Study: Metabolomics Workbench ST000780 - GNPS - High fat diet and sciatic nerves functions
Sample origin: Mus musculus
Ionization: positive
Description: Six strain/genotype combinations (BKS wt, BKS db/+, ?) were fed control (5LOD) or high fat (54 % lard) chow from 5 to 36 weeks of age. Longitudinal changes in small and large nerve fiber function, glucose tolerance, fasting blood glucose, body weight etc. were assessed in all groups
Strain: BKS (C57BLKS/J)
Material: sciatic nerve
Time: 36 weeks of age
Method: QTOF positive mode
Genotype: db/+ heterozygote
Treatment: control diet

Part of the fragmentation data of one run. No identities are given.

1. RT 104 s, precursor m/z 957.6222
184.0731,2.3 | 400.3401,10.7 | 401.3478,5.3 | 448.9934,3.3 | 478.3222,2.8 | 496.3368,100.0 | 703.1998,2.7 | 957.6218,31.9

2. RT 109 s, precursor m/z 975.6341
184.0744,3.7 | 478.3300,2.8 | 496.3405,100.0 | 522.3535,21.7 | 975.6395,36.3

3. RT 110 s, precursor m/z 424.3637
85.0298,2.9 | 89.0608,17.3 | 133.0859,25.6 | 151.0966,2.8 | 177.1120,6.7 | 195.1230,3.4 | 239.1488,100.0 | 407.3364,50.4

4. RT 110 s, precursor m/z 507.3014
116.9679,17.6 | 184.0787,10.0 | 195.0376,100.0 | 327.2168,19.7 | 343.1976,28.0 | 349.2074,20.0 | 457.1990,51.3 | 475.1833,11.3 | 485.7753,11.8 | 496.3421,31.2

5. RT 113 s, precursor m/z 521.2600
184.0731,30.1 | 195.0360,85.1 | 217.0183,85.8 | 401.1965,100.0 | 457.2005,23.0 | 458.2120,16.4 | 461.2129,16.7 | 490.2918,20.1 | 490.7869,18.0 | 521.2539,37.1

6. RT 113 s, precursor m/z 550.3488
119.0860,5.4 | 184.0732,58.0 | 207.0653,4.2 | 237.1639,3.2 | 341.1422,4.7 | 399.1819,13.8 | 417.1653,3.3 | 475.2108,3.5 | 533.2623,28.9 | 550.3494,100.0

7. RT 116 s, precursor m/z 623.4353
184.0727,8.5 | 343.1955,100.0 | 429.3647,8.2 | 508.3000,4.8 | 519.2472,5.4 | 523.3475,7.3 | 523.3758,6.3 | 524.3626,29.9 | 563.1927,5.9 | 623.4260,64.8

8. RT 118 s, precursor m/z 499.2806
192.9492,8.8 | 308.3072,11.2 | 321.2129,14.3 | 339.2906,22.4 | 365.2378,11.4 | 373.9695,20.8 | 457.1974,65.5 | 457.2157,21.2 | 475.2102,36.5 | 499.2857,100.0

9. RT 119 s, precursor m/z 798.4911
457.2028,73.9 | 459.2558,2.4 | 475.2122,13.1 | 480.3113,2.1 | 518.2551,100.0 | 518.3211,18.3 | 737.4498,13.1 | 798.4988,66.5

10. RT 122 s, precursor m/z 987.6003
339.2899,6.8 | 367.2835,29.6 | 427.0051,6.4 | 427.0268,3.9 | 445.0201,3.2 | 462.2954,8.2 | 480.3069,47.4 | 508.3030,27.7 | 707.2535,21.1 | 987.6046,100.0

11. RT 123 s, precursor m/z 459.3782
59.0623,45.3 | 282.2861,3.2 | 291.2201,1.8 | 314.9832,1.5 | 371.1767,4.8 | 398.2538,2.3 | 399.2540,12.9 | 401.2083,1.7 | 401.3270,1.7 | 459.3808,100.0

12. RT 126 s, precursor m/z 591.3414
59.0629,16.6 | 225.1031,2.8 | 427.0136,7.3 | 511.4370,4.7 | 531.1534,5.6 | 531.2834,2.4 | 533.3313,5.3 | 533.3486,8.2 | 574.4010,3.3 | 591.3359,100.0

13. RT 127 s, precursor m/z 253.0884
59.0632,43.5 | 88.9381,4.0 | 114.9530,3.5 | 116.9680,88.0 | 134.9785,5.6 | 152.9905,3.7 | 195.0366,100.0 | 253.0891,8.1

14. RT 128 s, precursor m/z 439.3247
133.0871,11.3 | 239.1502,35.1 | 240.1537,24.5 | 266.2869,17.1 | 267.2887,100.0 | 284.2984,7.6 | 285.2996,45.4 | 365.2702,11.9 | 421.2917,44.9 | 422.3538,24.5

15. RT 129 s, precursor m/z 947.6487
510.3558,100.0 | 947.6378,21.3

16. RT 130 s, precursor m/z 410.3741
59.0628,54.7 | 71.0837,1.8 | 149.0238,21.4 | 167.0403,2.3 | 261.1538,3.0 | 279.1580,2.4 | 375.2469,1.6 | 393.2354,5.8 | 393.3691,3.0 | 410.3758,100.0

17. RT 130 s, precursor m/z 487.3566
176.9910,2.0 | 232.9776,0.8 | 426.2407,0.7 | 427.0123,1.0 | 427.2112,0.9 | 427.2354,1.0 | 443.2546,3.6 | 444.2581,19.6 | 485.8389,0.6 | 487.3609,100.0

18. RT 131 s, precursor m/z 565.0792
116.9676,4.4 | 195.0348,30.1 | 310.9904,4.1 | 329.0000,11.0 | 371.0532,100.0 | 441.2067,7.1 | 502.2543,5.9 | 503.2492,4.2 | 507.3638,4.8 | 565.0757,9.5

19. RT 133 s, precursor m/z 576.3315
119.0855,30.7 | 133.0657,6.7 | 135.0774,2.1 | 243.1032,2.3 | 263.1276,10.4 | 307.1189,3.0 | 397.1993,10.0 | 411.1771,3.7 | 531.2724,60.8 | 576.3304,100.0

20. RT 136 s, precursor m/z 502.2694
161.9626,5.2 | 179.9721,2.4 | 195.0321,1.2 | 339.8765,1.9 | 385.1863,1.4 | 441.2084,23.8 | 443.2515,4.8 | 459.2253,7.7 | 459.2473,3.1 | 502.2644,100.0

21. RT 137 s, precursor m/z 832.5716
254.2819,2.0 | 284.2954,10.8 | 301.3370,1.4 | 302.3050,41.0 | 531.2538,1.8 | 531.2817,5.9 | 553.2488,2.4 | 554.2402,1.5 | 554.2699,2.3 | 832.5694,100.0

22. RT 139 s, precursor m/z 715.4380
293.2997,17.3 | 310.3128,20.8 | 446.3053,16.6 | 459.2068,16.9 | 464.3130,100.0 | 465.3221,37.6 | 564.1985,18.7 | 613.2297,12.5 | 655.4081,70.9 | 715.4348,37.2

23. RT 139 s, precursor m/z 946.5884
341.2970,11.3 | 446.3351,8.2 | 459.2226,13.8 | 464.3147,99.2 | 531.2789,15.6 | 625.2642,9.7 | 861.4752,8.5 | 904.5090,17.4 | 922.5356,8.8 | 946.6016,100.0

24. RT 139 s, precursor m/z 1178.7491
459.2318,5.6 | 464.3166,42.3 | 465.3052,4.7 | 465.3428,8.7 | 904.5096,10.0 | 965.5752,9.9 | 966.5748,14.3 | 1074.6758,5.7 | 1118.5382,8.7 | 1178.7581,100.0

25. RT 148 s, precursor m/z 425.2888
305.2341,34.1 | 321.3275,17.4 | 323.2435,15.8 | 324.2118,4.3 | 365.2605,12.4 | 365.2901,6.9 | 390.2743,3.0 | 408.2827,4.8 | 408.3349,6.5 | 425.2922,100.0

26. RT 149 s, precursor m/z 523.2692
59.0626,5.5 | 104.1077,2.9 | 184.0740,18.6 | 185.0754,4.7 | 403.2127,100.0 | 421.2322,3.1 | 463.2214,12.2 | 463.2545,2.7 | 505.3386,3.0 | 523.2729,35.3

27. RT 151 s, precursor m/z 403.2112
163.1450,1.6 | 209.0704,2.4 | 316.9097,3.0 | 321.2037,11.2 | 321.2171,12.0 | 321.2259,1.9 | 343.1996,9.4 | 344.9422,1.6 | 345.2065,2.4 | 403.2130,100.0

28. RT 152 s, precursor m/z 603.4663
321.2109,100.0 | 339.2234,10.2 | 603.4668,61.9

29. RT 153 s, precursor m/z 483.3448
311.3165,11.4 | 341.3046,14.7 | 342.3078,100.0 | 421.2659,2.4 | 422.2737,8.1 | 465.3150,37.9 | 466.2242,3.0

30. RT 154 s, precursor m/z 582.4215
184.0741,10.5 | 300.2883,4.4 | 506.3611,5.6 | 524.3714,100.0 | 582.4247,10.6

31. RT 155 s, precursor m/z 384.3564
59.0628,100.0 | 67.0542,4.1 | 100.1163,4.0 | 149.0230,3.8 | 285.0419,3.2 | 324.2163,6.0 | 325.1902,5.1 | 349.2011,3.5 | 367.2621,5.4 | 384.3560,55.8

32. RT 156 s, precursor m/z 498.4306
133.0854,11.9 | 134.0909,5.9 | 283.1744,14.0 | 284.1819,29.5 | 285.1801,27.9 | 344.9385,8.7 | 372.9687,27.4 | 438.2913,6.0 | 481.3974,17.0 | 498.4248,100.0

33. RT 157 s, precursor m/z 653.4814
186.0842,11.0 | 195.0307,7.7 | 371.2298,100.0 | 477.3654,8.5 | 515.3950,11.0 | 581.2369,26.4 | 593.1345,11.8 | 637.3046,86.7 | 637.3258,8.1 | 653.4810,27.2

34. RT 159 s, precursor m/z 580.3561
395.3531,44.3 | 439.3462,5.0 | 459.2158,33.1 | 475.3244,9.5 | 477.2328,7.5 | 519.2906,5.5 | 520.2684,39.0 | 537.2947,30.7 | 562.3536,19.8 | 580.3512,100.0

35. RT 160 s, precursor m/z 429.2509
60.0834,6.4 | 85.0287,66.6 | 86.0334,9.2 | 295.1955,100.0 | 309.2116,12.1 | 313.2070,9.8 | 369.2279,9.0 | 369.3116,5.5 | 370.3037,21.4 | 411.3510,8.3

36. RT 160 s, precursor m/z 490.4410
100.1127,71.0 | 295.1888,29.7 | 296.1994,49.2 | 310.2129,7.6 | 314.2216,21.9 | 370.2196,6.2 | 370.2467,11.4 | 429.2524,26.7 | 430.2546,100.0 | 472.3203,10.5

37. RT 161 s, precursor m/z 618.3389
88.0768,6.1 | 88.0871,1.6 | 119.0875,11.5 | 129.0537,1.7 | 133.0667,2.3 | 263.1307,6.0 | 397.2035,9.2 | 411.1819,5.6 | 531.2744,58.1 | 618.3458,100.0

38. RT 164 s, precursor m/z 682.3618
350.7668,2.6 | 351.2538,1.9 | 393.0814,2.1 | 470.1170,1.9 | 516.9078,3.5 | 525.1754,4.0 | 581.2433,18.5 | 582.2365,3.8 | 637.3018,17.7 | 682.3630,100.0

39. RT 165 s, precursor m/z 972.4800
525.1796,2.3 | 581.2442,16.6 | 637.3069,100.0 | 654.3317,22.9 | 972.4838,16.0

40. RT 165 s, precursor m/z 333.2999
57.0725,12.2 | 85.1035,6.8 | 95.0879,6.3 | 239.2367,14.2 | 240.2365,19.7 | 241.2407,10.5 | 241.2539,13.6 | 257.2488,5.9 | 313.2671,8.1 | 315.2787,100.0

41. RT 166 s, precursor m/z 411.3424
137.1316,2.6 | 149.0232,8.0 | 150.0251,6.1 | 167.0328,2.3 | 217.0179,100.0 | 353.2631,2.7 | 353.2817,3.8 | 394.2314,4.3 | 411.3457,29.8

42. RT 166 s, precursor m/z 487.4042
59.0622,15.6 | 293.2924,11.8 | 295.1933,100.0 | 313.2046,15.2 | 369.2458,16.5 | 429.2491,74.1 | 429.2581,23.9 | 429.2704,20.8 | 455.3240,11.0 | 487.4088,41.1

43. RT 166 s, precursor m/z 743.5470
175.0430,11.5 | 279.2194,6.4 | 395.2606,5.8 | 413.2741,100.0 | 591.4849,11.4 | 609.4986,25.2 | 628.5373,6.4 | 683.5383,53.5 | 699.2957,16.4 | 726.5133,6.9

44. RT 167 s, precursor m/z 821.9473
525.1687,5.4 | 581.2400,22.2 | 637.3050,96.6 | 638.3032,8.1 | 639.3177,5.6 | 654.3329,18.6 | 656.8046,19.3 | 659.2897,100.0 | 660.2889,7.1 | 821.9357,11.7

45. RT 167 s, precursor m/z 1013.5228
353.2627,100.0 | 376.3106,11.9 | 377.3232,32.7 | 517.8981,24.8 | 637.2933,58.5 | 659.2650,25.8 | 659.2943,92.8 | 682.9911,14.3 | 683.5267,37.5 | 683.5578,21.4

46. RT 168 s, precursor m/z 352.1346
109.0999,4.9 | 146.8705,17.0 | 169.1737,6.1 | 232.9833,21.4 | 292.9979,16.0 | 296.2015,8.1 | 317.2830,100.0 | 335.2863,42.8

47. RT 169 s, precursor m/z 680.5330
313.2753,49.9 | 314.2778,61.1 | 315.2809,37.7 | 331.2833,76.4 | 332.2886,100.0 | 333.2889,67.6 | 349.3165,50.7 | 350.2594,64.3 | 350.3184,35.3 | 515.3974,78.1

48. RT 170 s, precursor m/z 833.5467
195.0346,36.7 | 356.0703,15.7 | 429.2524,15.0 | 503.1096,8.7 | 503.2676,37.6 | 668.4055,100.0 | 668.9017,12.0 | 797.4669,9.4 | 817.3643,14.8 | 817.3790,9.0

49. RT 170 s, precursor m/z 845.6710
295.1963,2.5 | 350.2587,50.6 | 515.3986,100.0 | 515.8977,4.0 | 573.4148,2.8 | 680.5385,23.0 | 721.4924,14.6 | 773.4374,2.2 | 783.4891,2.8 | 845.6765,6.1

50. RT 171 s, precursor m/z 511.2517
184.0738,5.2 | 212.9990,3.3 | 213.0124,2.6 | 377.1992,17.1 | 451.2346,100.0

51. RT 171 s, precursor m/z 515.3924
231.1449,10.9 | 295.1964,24.5 | 321.2130,10.9 | 350.2588,83.7 | 387.2368,30.2 | 395.2493,8.3 | 455.2224,9.5 | 455.2632,32.1 | 497.3839,11.9 | 515.3948,100.0

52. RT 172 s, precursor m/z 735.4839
295.1949,24.0 | 369.2294,10.8 | 379.2829,5.3 | 387.2422,8.8 | 405.0854,2.7 | 405.2101,10.3 | 607.4639,13.6 | 625.4724,20.9 | 699.5052,32.1 | 735.4855,100.0

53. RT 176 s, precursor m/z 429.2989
85.0286,12.8 | 86.0317,2.2 | 112.9937,2.3 | 295.1946,100.0 | 313.2043,11.4 | 314.2634,2.3 | 369.2263,9.9 | 370.3015,10.8 | 383.3306,7.8 | 429.2984,91.4

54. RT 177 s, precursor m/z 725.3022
116.9666,5.9 | 195.0359,100.0 | 395.0775,11.2 | 395.2430,5.6 | 427.0173,4.0 | 429.2559,3.2 | 602.2524,4.7 | 603.2381,3.8 | 621.0551,15.1 | 725.3066,42.4

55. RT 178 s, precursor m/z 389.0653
116.9681,28.4 | 134.9788,4.3 | 195.0362,100.0 | 371.0539,21.6 | 389.0652,6.4

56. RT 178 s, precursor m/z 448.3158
116.9685,11.1 | 195.0353,28.2 | 196.0373,47.2 | 294.3149,100.0 | 294.3419,21.2 | 367.3386,35.6 | 372.0562,11.9 | 385.3474,16.2 | 413.3430,12.6 | 431.3326,12.8

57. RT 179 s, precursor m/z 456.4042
83.0873,12.5 | 100.1128,100.0 | 232.9837,10.2 | 322.2104,33.4 | 327.0759,28.0 | 336.2229,11.3 | 383.1425,37.3 | 396.2520,6.6 | 439.2029,44.8 | 456.4065,46.7

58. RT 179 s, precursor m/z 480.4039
85.0300,3.7 | 207.0317,3.5 | 223.0648,3.2 | 281.0517,7.1 | 297.0795,2.7 | 308.3107,2.1 | 339.2908,20.9 | 364.3476,1.8 | 463.1290,3.1 | 480.4048,100.0

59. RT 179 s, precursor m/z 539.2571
104.1072,34.5 | 159.0823,31.8 | 184.0739,100.0 | 185.0763,34.8 | 231.0752,9.8 | 355.3176,15.2 | 356.3189,14.2 | 477.2680,30.6 | 521.3809,36.9 | 539.2589,96.4

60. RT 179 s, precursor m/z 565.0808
116.9672,4.6 | 195.0354,24.9 | 310.9927,6.2 | 329.0088,13.1 | 371.0521,100.0 | 444.2285,13.1 | 466.3314,6.8 | 504.2768,4.5 | 505.2781,13.3 | 565.0848,9.8

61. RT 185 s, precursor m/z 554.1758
207.0328,9.7 | 223.0632,27.0 | 266.9987,20.2 | 281.0515,24.2 | 297.0811,7.3 | 341.0180,4.2 | 355.0698,71.1 | 371.1006,100.0 | 537.1472,5.6 | 554.1763,19.6

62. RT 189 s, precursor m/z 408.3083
81.0196,12.4 | 178.1205,11.5 | 206.1497,9.9 | 220.1660,9.8 | 221.1747,81.0 | 250.1772,100.0 | 266.1729,41.1 | 362.3011,21.1 | 406.2903,22.9 | 408.3083,75.1

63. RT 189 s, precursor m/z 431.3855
116.9680,29.0 | 134.9805,12.2 | 195.0336,87.6 | 228.1985,11.8 | 237.0836,100.0 | 244.1889,17.2 | 312.3022,18.0 | 321.2082,28.7 | 395.2462,15.6 | 431.3909,88.5

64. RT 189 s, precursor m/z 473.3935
88.0764,81.6 | 116.9659,7.3 | 195.0340,35.0 | 228.2065,4.0 | 237.0805,3.1 | 237.0870,5.2 | 244.1853,3.1 | 279.0967,8.4 | 322.2089,3.6 | 473.3934,100.0

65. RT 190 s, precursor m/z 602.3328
184.0740,22.1 | 217.0180,32.5 | 221.1745,44.5 | 250.1791,51.0 | 266.1754,26.2 | 362.3019,22.7 | 406.2936,17.7 | 408.3076,100.0 | 584.4094,14.2 | 602.3370,58.6

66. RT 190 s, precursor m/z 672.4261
100.1137,5.6 | 119.0838,3.7 | 161.1313,10.3 | 195.0337,6.3 | 475.0183,3.7 | 547.0193,6.4 | 559.0721,3.2 | 573.2460,5.7 | 573.3155,26.4 | 672.4224,100.0

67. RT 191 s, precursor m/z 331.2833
91.0562,76.6 | 92.0594,74.8 | 149.0208,50.2 | 150.0285,68.5 | 205.0815,45.8 | 273.0132,100.0 | 313.2726,42.4 | 313.2882,47.2 | 313.3334,56.6 | 314.1472,93.8

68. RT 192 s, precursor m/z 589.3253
59.0629,86.3 | 195.0365,17.0 | 201.0469,12.3 | 204.0846,8.3 | 217.0171,100.0 | 232.9798,9.9 | 395.0764,25.8 | 395.2769,31.6 | 515.2390,34.4 | 553.2040,34.0

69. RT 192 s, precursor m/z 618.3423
161.1350,26.5 | 229.1427,40.8 | 339.2929,53.9 | 390.2781,53.2 | 477.3910,100.0 | 501.3599,23.4 | 531.2860,24.0 | 600.3868,25.6 | 600.4064,51.9 | 618.3494,61.9

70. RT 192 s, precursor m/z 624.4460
165.0900,37.8 | 184.0718,6.0 | 207.0378,4.8 | 295.1057,4.8 | 431.3881,100.0 | 504.2496,5.0 | 564.2164,11.9 | 607.4193,10.3 | 607.4459,5.5 | 624.4465,74.1

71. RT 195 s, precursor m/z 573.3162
116.9688,7.0 | 119.0861,13.7 | 161.1316,23.4 | 195.0348,100.0 | 217.0164,95.1 | 379.2821,14.1 | 532.2286,77.7 | 555.4179,17.6 | 556.3378,6.0 | 573.3140,64.3

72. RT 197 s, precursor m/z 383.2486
309.2109,3.9 | 323.2252,100.0 | 324.2325,4.8 | 341.2350,13.7 | 383.2461,9.9

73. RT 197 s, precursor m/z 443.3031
309.2109,62.2 | 322.2062,2.1 | 323.2253,100.0 | 324.2326,4.5 | 327.2201,8.5 | 341.2381,15.7 | 383.2498,26.9

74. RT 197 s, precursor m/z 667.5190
309.2114,23.2 | 323.2253,28.7 | 323.3701,0.8 | 327.2201,1.6 | 327.2942,2.3 | 341.2335,6.1 | 367.2913,0.8 | 383.2513,10.1 | 607.4941,25.2 | 667.5184,100.0

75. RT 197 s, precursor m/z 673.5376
328.3201,2.7 | 329.2424,100.0 | 367.2854,19.5 | 389.2682,5.4 | 548.0192,2.4 | 560.0679,7.1 | 574.3882,3.4 | 578.0793,3.6 | 638.1580,3.3 | 673.5275,55.7

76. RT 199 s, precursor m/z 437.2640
59.0629,82.1 | 195.0340,36.3 | 205.1638,5.3 | 256.9650,68.4 | 304.8922,6.5 | 314.9959,8.8 | 316.9980,26.4 | 377.2514,4.8 | 384.3297,12.1 | 437.2653,100.0

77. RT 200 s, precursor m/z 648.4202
171.0993,2.7 | 185.1175,4.3 | 259.1548,17.7 | 310.1397,4.5 | 339.2876,8.7 | 390.2809,8.4 | 454.3294,5.4 | 507.4051,13.3 | 607.4835,3.1 | 648.4249,100.0

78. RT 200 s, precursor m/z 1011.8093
309.2104,6.3 | 583.4355,3.2 | 635.4869,3.9 | 667.5184,100.0 | 726.2725,3.9 | 727.2742,4.2 | 727.5352,9.5 | 727.5609,4.5 | 994.5378,9.1 | 1011.8076,88.1

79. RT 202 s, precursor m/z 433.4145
100.1124,100.0 | 116.9641,11.9 | 195.0374,33.8 | 234.2003,8.4 | 341.3067,83.6 | 415.3415,93.8 | 415.3695,16.8 | 416.2228,8.4 | 416.2454,33.6 | 433.4157,63.0

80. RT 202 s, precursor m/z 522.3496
116.9682,9.8 | 134.9767,2.6 | 152.9850,3.0 | 184.0736,19.2 | 195.0358,100.0 | 339.2802,3.9 | 504.3491,4.1 | 522.3533,56.8

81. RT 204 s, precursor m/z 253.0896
59.0629,40.1 | 88.9374,4.0 | 114.9518,2.8 | 116.9680,70.6 | 134.9793,6.8 | 152.9875,3.4 | 195.0362,100.0 | 253.0864,7.7

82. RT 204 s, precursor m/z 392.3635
59.0618,100.0 | 113.0585,13.8 | 149.0232,26.6 | 150.0270,10.3 | 204.1951,7.0 | 234.2058,31.0 | 271.9394,12.2 | 333.2827,6.7 | 351.3137,19.2 | 392.3621,48.5

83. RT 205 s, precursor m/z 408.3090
81.0198,19.0 | 149.0239,10.4 | 178.1190,11.3 | 206.1512,10.6 | 220.1659,15.6 | 221.1747,88.9 | 250.1785,100.0 | 266.1739,31.7 | 362.3027,21.5 | 408.3103,54.7

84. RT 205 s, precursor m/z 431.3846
116.9688,20.8 | 134.9768,9.1 | 152.9877,4.1 | 161.0403,6.9 | 177.0304,4.4 | 195.0356,71.4 | 228.2036,6.4 | 237.0832,100.0 | 312.2951,5.9 | 431.3855,26.6

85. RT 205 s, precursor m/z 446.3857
59.0621,71.7 | 59.0737,10.3 | 60.0554,8.6 | 60.0654,18.1 | 121.1109,6.1 | 349.3014,6.9 | 386.2898,7.2 | 411.3461,22.4 | 429.3364,15.3 | 446.3806,100.0

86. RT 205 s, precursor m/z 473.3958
59.0653,2.4 | 88.0762,68.3 | 116.9727,5.1 | 195.0359,30.0 | 228.1956,3.8 | 237.0835,9.2 | 279.0947,20.5 | 353.2335,8.2 | 413.2499,5.1 | 473.3966,100.0

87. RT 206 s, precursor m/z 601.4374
59.0593,3.7 | 195.0367,8.7 | 413.3224,18.5 | 463.2870,6.2 | 481.2115,10.5 | 503.3206,4.3 | 525.3745,6.6 | 543.2663,8.9 | 601.4354,100.0

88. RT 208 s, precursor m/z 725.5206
88.0763,11.9 | 89.0631,6.2 | 133.0843,4.9 | 195.0393,7.3 | 409.2837,5.3 | 665.5206,9.4 | 717.0026,8.9 | 717.0191,3.9 | 717.0463,4.7 | 725.5219,100.0

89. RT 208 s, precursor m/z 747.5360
111.0910,15.4 | 184.0819,11.1 | 548.3213,8.2 | 552.4078,6.2 | 553.3994,38.5 | 553.4220,24.1 | 632.5573,2.2 | 687.2216,2.3 | 687.4991,6.9 | 747.5266,100.0

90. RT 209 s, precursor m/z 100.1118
53.0417,6.2 | 55.0568,100.0 | 83.0872,77.4 | 100.1142,51.2

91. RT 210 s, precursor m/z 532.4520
100.1130,18.6 | 119.0841,23.3 | 321.2385,19.1 | 369.3348,41.8 | 471.2921,46.8 | 472.2588,22.3 | 489.2714,21.2 | 489.2980,100.0 | 489.3175,18.9 | 497.3969,11.4

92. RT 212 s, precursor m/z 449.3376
59.0624,100.0 | 116.9693,22.9 | 195.0303,8.7 | 255.0006,10.9 | 341.3044,9.9 | 372.9854,8.6 | 413.3152,7.3 | 414.3336,22.4 | 432.3444,49.2 | 449.3320,70.7

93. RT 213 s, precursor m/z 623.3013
59.0626,10.9 | 195.0392,4.9 | 371.0431,4.7 | 371.0606,3.8 | 525.3667,3.2 | 561.2678,6.7 | 563.2096,9.8 | 563.2569,2.7 | 614.9791,2.1 | 623.2999,100.0

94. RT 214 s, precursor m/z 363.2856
116.9667,2.2 | 116.9753,2.2 | 149.0231,5.7 | 195.0377,1.9 | 241.9856,4.1 | 242.9867,3.1 | 247.1347,2.1 | 363.2859,100.0

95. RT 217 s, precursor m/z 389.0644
116.9685,28.4 | 134.9796,3.8 | 195.0364,100.0 | 371.0554,17.6 | 389.0666,4.9

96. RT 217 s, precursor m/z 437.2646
59.0634,64.1 | 71.0869,4.3 | 150.0227,3.1 | 195.0366,3.6 | 195.0524,19.6 | 256.9615,100.0 | 389.2418,10.0 | 420.3706,15.7 | 437.2582,97.8

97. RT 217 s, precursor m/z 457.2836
85.0300,4.6 | 323.2263,100.0 | 341.2384,7.7 | 396.9906,4.0 | 397.2631,10.1 | 398.3269,3.8 | 415.2659,2.4 | 457.2848,82.2

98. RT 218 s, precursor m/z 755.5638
323.2250,26.6 | 397.2697,20.7 | 415.2664,16.1 | 462.2732,20.6 | 480.2764,100.0 | 498.2876,52.2 | 663.5181,26.5 | 681.5324,28.1 | 738.5439,26.8 | 755.5676,85.3

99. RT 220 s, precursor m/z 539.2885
213.0038,7.6 | 381.2993,3.8 | 405.2306,21.4 | 423.2354,3.7 | 479.2642,100.0 | 539.2838,19.0

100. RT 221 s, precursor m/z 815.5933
323.2258,25.6 | 341.2374,3.4 | 397.2632,10.3 | 415.2713,6.1 | 457.2832,99.4 | 663.5222,9.4 | 681.5326,10.5 | 755.5693,40.7 | 815.5888,100.0

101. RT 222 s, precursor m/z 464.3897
86.0952,2.6 | 124.9989,4.2 | 165.0907,43.1 | 184.0733,5.5 | 292.2981,6.5 | 382.3002,12.0 | 404.2664,2.3 | 429.3737,24.1 | 447.2870,2.2 | 464.3858,100.0

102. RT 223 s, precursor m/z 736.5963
341.3048,32.4 | 342.3085,43.3 | 343.3120,24.8 | 359.3150,41.7 | 360.3192,63.0 | 361.3219,41.0 | 377.3451,35.4 | 378.2901,100.0 | 378.3483,27.0 | 557.4442,97.1

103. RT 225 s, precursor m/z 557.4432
131.0023,3.4 | 223.0499,6.1 | 245.1582,6.1 | 323.2242,24.7 | 341.2355,4.2 | 341.3057,5.3 | 377.0774,2.7 | 378.2892,100.0 | 415.2735,14.3 | 557.4434,93.2

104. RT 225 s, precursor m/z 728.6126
339.2833,33.6 | 339.2964,23.0 | 341.2971,17.9 | 365.3244,49.4 | 370.2992,100.0 | 390.2683,22.4 | 399.2906,17.8 | 549.3699,15.2 | 549.4528,89.3 | 587.5331,17.6

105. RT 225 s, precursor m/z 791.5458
323.2256,20.5 | 341.2342,2.3 | 397.2598,9.0 | 415.2716,11.7 | 433.2369,8.1 | 489.3075,2.0 | 663.5192,19.9 | 681.5316,23.9 | 755.5675,31.8 | 791.5452,100.0

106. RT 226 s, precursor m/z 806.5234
181.9549,12.6 | 323.2326,6.0 | 341.3008,6.2 | 448.2119,63.6 | 448.2924,5.4 | 696.5063,9.2 | 752.5404,10.9 | 770.5411,10.2 | 770.5672,8.4 | 806.5197,100.0

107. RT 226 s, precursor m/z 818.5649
323.2259,16.0 | 341.2355,2.9 | 397.2643,7.9 | 460.2587,69.3 | 663.5208,3.4 | 681.5344,2.3 | 755.5636,4.9 | 756.5709,3.7 | 758.5724,1.8 | 818.5655,100.0

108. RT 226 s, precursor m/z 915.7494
378.2899,49.1 | 557.4440,100.0 | 557.9462,3.7 | 736.5961,21.2

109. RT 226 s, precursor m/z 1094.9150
359.3125,2.3 | 360.3211,3.7 | 376.3434,3.9 | 377.3459,4.5 | 378.2899,22.1 | 557.4438,100.0 | 557.9435,10.1 | 736.5986,28.6 | 737.1010,2.0 | 915.7513,7.7

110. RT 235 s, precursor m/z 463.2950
104.9934,10.0 | 195.0355,7.5 | 329.2368,5.6 | 381.2976,100.0 | 403.2796,18.9 | 446.1234,2.3 | 463.2982,35.0

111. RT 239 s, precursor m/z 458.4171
83.0857,4.5 | 100.1125,73.3 | 315.1903,6.1 | 323.2260,25.9 | 324.2291,100.0 | 342.2411,7.4 | 381.3024,5.4 | 398.2452,3.7 | 398.2679,17.0 | 458.4189,80.7

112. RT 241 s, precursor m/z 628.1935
223.0638,24.8 | 266.9995,23.1 | 281.0511,22.0 | 297.0865,8.9 | 341.0179,19.1 | 355.0698,96.8 | 371.1013,100.0 | 429.0890,17.7 | 445.1206,28.9 | 628.1924,58.2

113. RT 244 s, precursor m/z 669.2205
59.0629,21.0 | 195.0361,2.0 | 279.0889,2.1 | 310.8764,1.4 | 390.9668,1.6 | 471.2736,1.8 | 551.1810,1.9 | 609.1098,2.0 | 609.1472,2.5 | 669.2191,100.0

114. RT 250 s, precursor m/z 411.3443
88.0759,4.7 | 149.0198,8.3 | 150.0275,4.2 | 195.0377,2.4 | 217.0190,36.4 | 232.9862,5.6 | 293.0075,4.7 | 351.0134,3.2 | 394.3150,2.7 | 411.3463,100.0

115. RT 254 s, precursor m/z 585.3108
116.9682,11.2 | 184.0842,3.5 | 195.0359,100.0 | 310.3134,3.9 | 423.3096,7.3 | 525.2538,4.2 | 585.3158,20.5

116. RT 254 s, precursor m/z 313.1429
59.0676,5.0 | 60.0824,11.4 | 61.0924,8.9 | 91.0559,75.8 | 118.0894,16.0 | 119.0986,8.0 | 149.0247,100.0 | 205.0877,24.0 | 264.2384,5.3 | 313.1393,11.5

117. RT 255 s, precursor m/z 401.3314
95.0843,17.2 | 289.0662,80.8 | 301.1378,28.3 | 341.0919,25.1 | 341.3087,22.6 | 356.3520,100.0 | 360.3204,68.9 | 365.3207,23.4 | 383.3170,39.9 | 383.3293,99.1

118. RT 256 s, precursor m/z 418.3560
117.0547,8.7 | 267.2656,2.2 | 341.3033,33.3 | 365.3176,3.0 | 383.3146,100.0 | 401.3359,42.9 | 418.3558,18.1
